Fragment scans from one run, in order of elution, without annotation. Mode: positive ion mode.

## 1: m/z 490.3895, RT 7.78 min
m/z (Th),RA
100.1129,262
165.0878,91
207.1003,440
431.3934,162
473.4001,999
490.3957,899

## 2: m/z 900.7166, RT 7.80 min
m/z (Th),RA
184.0726,82
628.5394,109
715.6517,52
842.6633,999

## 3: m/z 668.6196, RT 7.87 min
m/z (Th),RA
74.0996,161
100.1124,144
266.2821,91
385.2718,999
577.5683,65
595.5845,43
650.6245,58
651.5255,87
666.3835,50

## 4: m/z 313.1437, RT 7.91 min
m/z (Th),RA
57.0734,90
71.0868,61
91.0551,784
137.1334,47
149.0221,999
205.0822,335
239.0706,131
239.2284,63
240.1199,49
257.2514,94
278.2206,45
295.2222,62
296.2311,198
313.1413,443

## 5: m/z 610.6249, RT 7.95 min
m/z (Th),RA
59.0637,133
268.2903,18
282.2788,9
534.5601,9
552.5670,6
552.5836,10
565.5677,19
575.5167,16
593.6011,13
593.6208,10
608.6405,7
610.6221,999

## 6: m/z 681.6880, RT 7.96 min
m/z (Th),RA
59.0634,77
88.1136,148
496.2639,66
551.3135,52
552.3240,122
576.5721,119
594.5726,59
608.3928,174
664.4528,999
681.6843,615

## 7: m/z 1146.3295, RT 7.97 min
m/z (Th),RA
221.0860,9
267.0024,7
281.0508,29
295.1074,5
341.0154,26
355.0700,104
369.1157,6
371.1009,101
429.0868,89
445.1196,77
503.1033,33
519.1403,15
577.1245,11
651.1453,6
889.2328,6
1095.2448,9
1111.2920,115
1146.3269,999

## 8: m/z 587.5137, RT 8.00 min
m/z (Th),RA
59.0636,256
313.2614,13
313.2902,19
314.2840,51
552.5064,182
570.4368,66
587.5132,999

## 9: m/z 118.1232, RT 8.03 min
m/z (Th),RA
58.0687,147
72.0834,176
74.0633,57
86.0980,999
100.1136,65
101.1212,128
118.1245,958

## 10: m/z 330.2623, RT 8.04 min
m/z (Th),RA
88.1099,67
91.0546,643
121.0258,43
149.0219,973
205.0856,500
239.0691,117
253.2151,56
277.2020,58
277.2182,108
295.1442,54
295.2287,164
313.1435,999
313.1971,47
313.2402,155
313.2687,41
313.3231,72
330.2647,136

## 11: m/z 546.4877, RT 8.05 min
m/z (Th),RA
151.0943,31
165.0911,224
177.0994,45
203.1411,73
221.1539,341
263.1620,621
298.2719,59
529.3556,117
546.4865,999

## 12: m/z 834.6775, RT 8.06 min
m/z (Th),RA
361.2724,107
361.3451,44
363.2902,83
387.2901,100
389.3044,999
392.2951,55
443.3544,43
446.3381,616
472.3568,55
474.3680,76
512.3105,89
693.6152,524
776.6552,204
778.5698,162
816.6320,65

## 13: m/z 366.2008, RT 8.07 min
m/z (Th),RA
88.1130,425
182.0950,63
201.0442,53
223.1084,115
279.0917,999
282.1833,42
296.9106,43
313.2567,44
331.2553,90
349.3076,52
366.2007,320

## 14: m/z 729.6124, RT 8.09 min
m/z (Th),RA
59.0632,121
132.1374,7
337.2784,26
391.2803,9
610.5795,16
628.5874,40
664.4185,8
711.6035,17
712.6143,154
729.6103,999

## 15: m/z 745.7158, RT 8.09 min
m/z (Th),RA
184.0740,53
262.2538,87
264.2683,173
604.5494,122
610.5826,164
628.6016,999
630.5399,118
646.6135,248
646.6372,66
685.5627,55
745.7174,505

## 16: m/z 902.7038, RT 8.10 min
m/z (Th),RA
184.0725,126
815.7010,209
844.6777,463
902.7014,999

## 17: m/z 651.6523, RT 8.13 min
m/z (Th),RA
59.0637,186
309.3255,10
310.3083,18
327.3351,13
593.5974,104
649.5648,10
651.6484,999

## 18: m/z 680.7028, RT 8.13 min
m/z (Th),RA
59.0631,8
88.1136,160
309.3252,12
310.3091,22
327.3361,14
495.2655,15
551.3275,22
593.5981,177
607.3915,38
663.4454,143
680.6998,999

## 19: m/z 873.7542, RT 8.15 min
m/z (Th),RA
184.0722,131
815.6975,999

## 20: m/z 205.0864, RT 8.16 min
m/z (Th),RA
67.0525,134
79.0550,73
84.9974,113
85.9545,151
86.0952,114
96.0904,160
107.0917,127
118.0888,643
118.1194,133
118.1282,133
119.9823,223
122.9388,271
123.0832,45
124.0843,334
127.0767,138
127.9566,369
128.9536,324
149.0192,100
149.0270,149
149.1088,100
152.0827,101
152.0931,251
163.1151,156
163.9715,392
169.0912,106
169.9657,399
170.0898,665
170.1168,266
170.9678,507
175.1315,243
186.9933,223
187.9914,336
188.0080,112
188.1033,999

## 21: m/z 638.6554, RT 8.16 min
m/z (Th),RA
309.3286,91
310.3098,157
327.3377,108
593.5968,999
603.5316,118
638.6552,318

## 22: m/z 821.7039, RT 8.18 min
m/z (Th),RA
184.0735,18
593.5970,7
605.5590,32
638.6432,29
638.6717,5
720.5716,5
734.5975,13
744.5751,18
761.4038,5
761.6862,7
762.6336,117
763.5876,61
778.5908,7
786.6455,7
804.6919,8
821.7037,999

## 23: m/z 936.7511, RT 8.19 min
m/z (Th),RA
184.0718,46
873.5896,53
878.6054,41
878.6927,999
936.7476,277

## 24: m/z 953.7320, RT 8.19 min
m/z (Th),RA
59.0632,13
184.0707,5
669.5086,15
669.5488,29
681.5885,8
768.6902,8
778.6026,8
822.6799,49
837.6836,47
868.6718,54
870.6899,13
893.5543,9
893.6211,26
893.6872,13
894.6266,51
895.6581,38
895.6950,107
936.7106,14
936.7408,36
953.7272,999

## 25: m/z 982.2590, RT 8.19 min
m/z (Th),RA
223.0658,16
266.9949,11
281.0492,43
297.0811,25
341.0068,11
341.0268,16
355.0693,115
371.1024,140
373.0754,8
429.0716,15
429.0904,37
445.1200,100
503.1252,13
519.1295,29
922.5936,25
982.2540,999

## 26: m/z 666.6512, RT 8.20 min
m/z (Th),RA
59.0637,47
74.0967,11
289.2496,12
291.2567,10
309.3293,8
318.2981,9
341.3054,37
342.3095,49
343.3148,32
363.2863,18
364.2937,37
365.2974,25
551.5048,24
590.5863,9
593.5959,49
608.6038,8
630.6107,11
631.5575,192
648.5515,10
648.6281,108
649.5732,91
666.6454,999

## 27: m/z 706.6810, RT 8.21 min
m/z (Th),RA
59.0634,150
184.0716,24
591.5441,10
630.5987,7
630.6241,11
648.6211,10
689.6654,6
706.6774,999

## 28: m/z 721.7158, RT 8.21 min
m/z (Th),RA
59.0636,72
74.0994,44
88.1137,194
184.0764,57
264.2617,18
580.5307,78
580.5607,27
606.5481,237
616.6062,148
622.6130,22
630.6141,70
634.5909,17
634.6118,33
634.6406,17
648.6136,72
648.6531,64
704.7022,18
704.7322,18
719.2538,18
721.7148,999

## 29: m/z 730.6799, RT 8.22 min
m/z (Th),RA
59.0630,73
102.1290,10
184.0734,35
264.2720,7
339.2916,41
364.2549,21
367.3268,8
562.2166,10
589.5421,37
654.6143,63
665.4030,7
670.5518,11
695.4801,15
713.4930,12
730.6827,999

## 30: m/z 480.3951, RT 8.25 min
m/z (Th),RA
59.0625,50
88.1135,716
89.1148,305
90.1165,69
149.0453,40
177.0932,32
223.0521,48
281.0559,68
355.0789,122
372.9626,47
385.0134,48
417.3789,99
427.3681,101
439.1559,34
445.3655,214
445.3969,111
463.3773,233
480.3965,999

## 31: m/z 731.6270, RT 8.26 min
m/z (Th),RA
59.0642,169
69.0470,8
184.0712,52
339.2807,8
340.2939,29
393.3025,20
577.5173,77
630.6206,29
731.6321,999

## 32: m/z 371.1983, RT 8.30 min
m/z (Th),RA
59.0624,999
88.1137,174
101.0614,117
102.0908,79
111.0420,205
129.0522,288
147.0641,142
199.1217,82
241.1807,151
259.1958,188
353.2778,146
354.2653,73
354.3251,293
354.3649,202

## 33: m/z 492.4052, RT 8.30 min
m/z (Th),RA
102.1283,999
251.0420,55
307.1090,117
325.2212,45
363.1697,262
411.0940,41
419.2287,208
475.2980,387
492.4051,780

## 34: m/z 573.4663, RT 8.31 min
m/z (Th),RA
59.0649,146
313.2730,333
314.2772,342
538.5255,986
556.5417,611
573.4641,999

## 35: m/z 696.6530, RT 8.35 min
m/z (Th),RA
74.0984,122
100.1115,102
264.2716,96
385.2758,72
581.5454,351
587.5995,67
605.6041,397
623.6222,152
679.4263,63
679.6569,32
696.6455,999

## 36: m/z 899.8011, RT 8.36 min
m/z (Th),RA
59.0607,62
184.0750,80
185.0790,69
219.1730,235
251.1251,48
278.1517,51
278.1740,68
626.4533,76
632.6080,76
632.6433,268
644.5848,90
644.6060,77
645.6002,250
670.6177,486
671.5768,52
671.6180,131
672.5959,79
672.6197,53
714.6118,68
714.6373,900
758.5922,271
774.5117,113
776.6224,113
794.6611,143
794.7003,549
812.6445,629
812.6870,130
812.7086,87
839.5348,176
839.6019,264
839.7021,176
856.5934,59
863.5348,60
882.6096,120
882.6543,241
899.8090,999

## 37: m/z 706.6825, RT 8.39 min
m/z (Th),RA
59.0642,299
264.2678,23
630.6174,101
648.6304,27
704.4217,15
706.6793,999

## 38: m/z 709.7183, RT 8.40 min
m/z (Th),RA
59.0630,20
88.1137,246
264.2669,43
586.5919,14
604.6019,196
622.6119,82
632.6249,24
650.6333,14
709.7119,999

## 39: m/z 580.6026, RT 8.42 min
m/z (Th),RA
268.2983,171
286.3104,24
312.3232,69
562.5859,253
563.4618,11
563.5775,42
580.6007,999

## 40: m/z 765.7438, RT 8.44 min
m/z (Th),RA
118.1230,692
580.5438,120
612.6097,50
630.6174,52
648.6273,35
705.5403,33
765.7466,999

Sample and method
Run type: pooled QC
Study: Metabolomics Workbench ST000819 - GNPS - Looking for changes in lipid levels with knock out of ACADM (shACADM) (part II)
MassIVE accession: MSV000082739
